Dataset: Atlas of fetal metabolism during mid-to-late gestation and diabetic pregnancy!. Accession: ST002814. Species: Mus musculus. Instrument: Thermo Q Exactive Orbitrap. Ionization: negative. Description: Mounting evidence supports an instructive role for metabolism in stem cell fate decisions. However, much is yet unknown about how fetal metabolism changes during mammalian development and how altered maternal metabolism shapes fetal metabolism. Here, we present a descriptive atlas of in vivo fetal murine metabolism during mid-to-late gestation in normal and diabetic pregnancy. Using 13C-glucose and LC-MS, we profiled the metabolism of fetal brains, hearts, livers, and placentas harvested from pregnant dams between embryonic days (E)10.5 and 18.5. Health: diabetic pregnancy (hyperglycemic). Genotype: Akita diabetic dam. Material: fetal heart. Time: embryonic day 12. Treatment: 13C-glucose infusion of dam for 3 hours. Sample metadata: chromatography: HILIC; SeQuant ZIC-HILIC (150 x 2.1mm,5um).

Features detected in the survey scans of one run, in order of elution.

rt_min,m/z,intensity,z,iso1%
17.63,120.044,7.4e3,-,-
17.69,290.028,6.4e4,-,-
17.69,234.944,5.0e4,-,-
17.69,262.907,5.0e4,-,-
17.69,146.964,2.1e4,-,-
17.69,247.911,1.6e4,-,-
17.69,382.864,1.3e4,-,-
17.69,244.946,1.2e4,-,-
17.69,282.904,1.1e4,-,-
17.69,302.904,8.7e3,-,-
17.69,460.005,8.7e3,-,-
17.75,246.929,8.9e4,1,14
17.75,300.915,3.3e4,-,-
17.75,356.000,1.7e4,-,-
17.75,189.957,1.6e4,-,-
17.75,271.907,1.6e4,-,-
17.75,238.891,1.2e4,-,-
17.75,72.968,1.1e4,-,-
17.75,366.875,1.0e4,-,-
17.75,346.843,9.5e3,-,-
17.75,340.895,7.6e3,-,-
17.81,312.010,9.1e4,-,-
17.81,204.912,8.8e4,-,-
17.81,244.905,6.9e4,-,-
17.81,224.914,6.5e4,-,-
17.81,306.896,3.3e4,-,-
17.81,288.886,3.3e4,-,-
17.81,292.908,2.0e4,-,-
17.81,448.835,1.9e4,-,-
17.81,426.853,1.6e4,-,-
17.81,288.894,1.6e4,-,-
17.81,286.922,1.4e4,-,-
17.81,348.873,9.5e3,-,-
17.81,229.950,8.4e3,-,-
17.81,120.995,8.0e3,-,-
17.86,328.878,8.9e4,-,-
17.86,310.876,7.2e4,-,-
17.86,377.981,6.7e4,-,-
17.86,394.849,6.4e4,-,-
17.86,312.901,4.9e4,-,-
17.86,264.907,4.8e4,-,-
17.86,330.879,2.7e4,-,-
17.86,388.864,1.3e4,-,-
17.86,406.879,1.1e4,-,-
17.86,406.867,1.0e4,-,-
17.86,308.881,1.0e4,-,-
17.86,333.879,9.1e3,-,-
17.86,226.935,7.5e3,-,-
17.91,266.928,1.4e5,-,-
17.91,372.892,9.8e4,-,-
17.91,291.894,8.6e4,-,-
17.91,332.900,7.2e4,-,-
17.91,350.869,6.4e4,-,-
17.91,416.840,6.2e4,-,-
17.91,306.921,5.8e4,-,-
17.91,434.841,4.1e4,-,-
17.91,250.920,4.0e4,-,-
17.91,370.871,3.8e4,-,-
17.91,418.864,3.6e4,-,-
17.91,500.812,3.4e4,-,-
17.91,352.893,3.4e4,-,-
17.91,417.974,3.1e4,-,-
17.91,378.872,2.4e4,-,-
17.91,483.945,2.2e4,-,-
17.91,589.909,2.2e4,-,-
17.91,338.883,2.1e4,-,-
17.91,611.955,1.8e4,-,-
17.91,505.990,1.7e4,-,-
17.91,297.152,1.4e4,-,-
17.91,124.039,1.2e4,-,-
17.91,461.964,1.2e4,-,-
17.91,371.868,1.1e4,-,-
17.98,364.872,7.9e4,-,-
17.98,397.858,7.4e4,-,-
17.98,344.876,7.2e4,-,-
17.98,438.863,7.1e4,-,-
17.98,311.890,6.7e4,-,-
17.98,356.884,6.6e4,-,-
17.98,478.856,5.6e4,-,-
17.98,303.901,5.2e4,-,-
17.98,336.887,4.9e4,-,-
17.98,389.868,3.5e4,-,-
17.98,436.843,3.4e4,-,-
17.98,375.867,3.3e4,-,-
17.98,456.833,3.2e4,-,-
17.98,258.908,3.0e4,-,-
17.98,313.901,2.6e4,-,-
17.98,606.777,2.6e4,-,-
17.98,522.804,2.5e4,-,-
17.98,564.789,2.4e4,-,-
17.98,283.905,2.2e4,-,-
17.98,412.884,1.5e4,-,-
17.98,544.827,1.4e4,-,-
18.03,505.832,6.2e4,-,-
18.03,366.883,6.0e4,-,-
18.03,419.865,6.0e4,-,-
18.03,333.897,5.8e4,-,-
18.03,450.840,5.6e4,-,-
18.03,409.865,5.5e4,-,-
18.03,417.853,5.3e4,-,-
18.03,452.850,5.0e4,-,-
18.03,386.879,4.9e4,-,-
18.03,408.853,4.7e4,-,-
18.03,503.821,4.6e4,-,-
18.03,399.869,4.6e4,-,-
18.03,515.829,4.4e4,-,-
18.03,495.833,4.3e4,-,-
18.03,462.847,4.3e4,-,-
18.03,548.814,4.0e4,-,-
18.03,609.786,3.9e4,-,-
18.03,523.817,3.9e4,-,-
18.03,485.836,3.7e4,-,-
18.03,568.811,3.5e4,-,-
18.03,439.861,3.5e4,-,-
18.03,442.850,3.4e4,-,-
18.03,556.803,3.3e4,-,-
18.03,470.835,3.2e4,-,-
18.03,376.863,3.0e4,-,-
18.03,396.860,3.0e4,-,-
18.03,472.847,2.9e4,-,-
18.03,210.079,2.8e4,-,-
18.03,346.887,2.7e4,-,-
18.03,620.781,2.2e4,-,-
18.03,641.773,2.2e4,-,-
18.03,373.884,2.2e4,-,-
18.03,432.856,2.0e4,-,-
18.03,254.069,1.3e4,-,-
18.03,137.034,1.3e4,-,-
18.08,538.818,4.6e4,-,-
18.08,591.800,3.5e4,-,-
18.08,558.814,3.0e4,-,-
18.08,580.810,2.9e4,-,-
18.08,664.777,2.7e4,-,-
18.08,715.749,2.6e4,-,-
18.08,611.796,2.5e4,-,-
18.08,644.781,2.5e4,-,-
18.08,697.763,2.3e4,-,-
18.14,100.994,1.3e5,-,-
18.14,368.382,8.9e4,-,-
18.14,758.749,3.9e4,-,-
18.14,739.756,3.8e4,-,-
18.14,101.979,3.2e4,-,-
18.14,803.730,2.8e4,-,-
18.14,184.953,2.2e4,-,-
18.14,864.713,1.7e4,-,-
18.20,654.785,1.6e5,-,-
18.20,100.996,1.5e5,-,-
18.20,696.772,1.0e5,-,-
18.20,101.012,9.4e4,-,-
18.20,601.802,8.4e4,-,-
18.20,866.712,6.1e4,-,-
18.20,643.794,5.3e4,-,-
18.20,855.722,5.2e4,-,-
18.20,919.693,3.4e4,-,-
18.20,91.637,2.8e4,-,-
18.20,803.066,2.8e4,-,-
18.20,537.830,2.4e4,-,-
18.25,791.736,1.7e5,-,-
18.25,754.079,1.4e5,-,-
18.25,122.980,1.3e5,-,-
18.25,844.718,1.3e5,1,20
18.25,683.436,1.2e5,-,-
18.25,526.825,1.2e5,-,-
18.25,877.703,1.1e5,-,-
18.25,789.400,1.1e5,-,-
18.25,767.410,8.1e4,-,-
18.25,707.766,8.0e4,-,-
18.25,122.956,6.3e4,-,-
18.25,560.313,5.2e4,-,-
18.25,100.970,4.4e4,-,-
18.25,178.974,3.9e4,-,-
18.25,767.745,3.5e4,-,-
18.25,782.071,3.4e4,-,-
18.25,655.287,3.1e4,-,-
18.25,99.005,3.1e4,-,-
18.25,886.721,2.8e4,-,-
18.25,844.074,2.7e4,-,-
18.25,182.946,2.6e4,-,-
18.25,833.739,2.5e4,-,-
18.25,768.078,2.4e4,-,-
18.25,970.676,2.4e4,-,-
18.31,101.011,1.5e5,-,-
18.31,182.987,1.4e5,-,-
18.31,188.908,1.3e5,-,-
18.31,123.002,1.3e5,-,-
18.31,188.928,1.1e5,-,-
18.31,453.848,1.1e5,-,-
18.31,401.368,1.1e5,-,-
18.31,732.089,1.0e5,-,-
18.31,122.970,1.0e5,-,-
18.31,838.053,9.4e4,-,-
18.31,188.945,9.0e4,-,-
18.31,895.365,8.3e4,-,-
18.31,189.008,7.9e4,-,-
18.31,666.278,7.8e4,2,64
18.31,182.971,7.8e4,-,-
18.31,100.988,7.7e4,-,-
18.31,760.748,7.2e4,-,-
18.31,860.044,7.2e4,-,-
18.31,719.259,7.2e4,2,64
